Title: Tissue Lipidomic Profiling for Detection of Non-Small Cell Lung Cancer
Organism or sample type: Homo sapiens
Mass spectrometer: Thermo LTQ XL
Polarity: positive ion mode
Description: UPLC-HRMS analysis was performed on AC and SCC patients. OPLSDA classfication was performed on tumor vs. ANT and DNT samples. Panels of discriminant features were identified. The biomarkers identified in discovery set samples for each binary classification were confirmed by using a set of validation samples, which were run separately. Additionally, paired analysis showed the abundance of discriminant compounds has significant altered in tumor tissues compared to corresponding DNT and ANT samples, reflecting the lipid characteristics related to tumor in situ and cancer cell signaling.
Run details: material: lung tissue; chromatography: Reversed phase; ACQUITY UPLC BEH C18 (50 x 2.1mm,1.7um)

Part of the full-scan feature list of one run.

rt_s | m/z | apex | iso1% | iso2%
640 | 840.6356 | 1.0e7 | - | -
640 | 716.5496 | 6.1e6 | - | -
644 | 841.6385 | 5.4e6 | - | -
644 | 788.6635 | 4.7e6 | - | -
645 | 775.5932 | 4.8e6 | - | -
646 | 746.5606 | 1.5e8 | 46 | 15
646 | 605.5429 | 8.1e6 | - | -
648 | 756.6251 | 6.5e6 | - | -
648 | 606.5459 | 5.3e6 | - | -
648 | 794.5954 | 5.1e6 | - | -
651 | 824.6423 | 1.1e7 | 64 | -
653 | 808.6566 | 8.0e6 | - | -
653 | 662.5634 | 5.5e6 | - | -
655 | 844.5960 | 1.2e7 | 47 | -
656 | 848.6435 | 7.1e6 | - | -
658 | 772.5753 | 1.1e7 | 52 | -
658 | 819.5844 | 6.3e6 | - | -
659 | 761.6420 | 1.6e7 | 50 | -
662 | 818.5811 | 8.8e6 | - | -
664 | 799.6596 | 7.5e7 | 58 | 17
665 | 749.5751 | 5.3e6 | - | -
666 | 776.6071 | 1.2e7 | - | -
668 | 814.6778 | 2.2e7 | - | -
668 | 772.6127 | 1.1e7 | 34 | -
669 | 831.6852 | 1.7e7 | - | -
670 | 777.6110 | 5.7e6 | - | -
672 | 780.5813 | 4.3e7 | 46 | -
672 | 774.6498 | 2.9e7 | - | -
673 | 815.6818 | 6.7e6 | - | -
676 | 775.6519 | 1.0e7 | - | -
678 | 773.6447 | 6.1e7 | - | -
678 | 832.6886 | 9.0e6 | - | -
679 | 802.6226 | 9.6e6 | 58 | -
679 | 874.6586 | 5.5e6 | - | -
682 | 866.6533 | 9.2e6 | - | -
682 | 826.6787 | 6.7e6 | - | -
685 | 760.2121 | 1.1e7 | 55 | -
685 | 825.6766 | 1.0e7 | - | -
689 | 867.6566 | 4.8e6 | - | -
690 | 748.6129 | 8.3e7 | 52 | 16
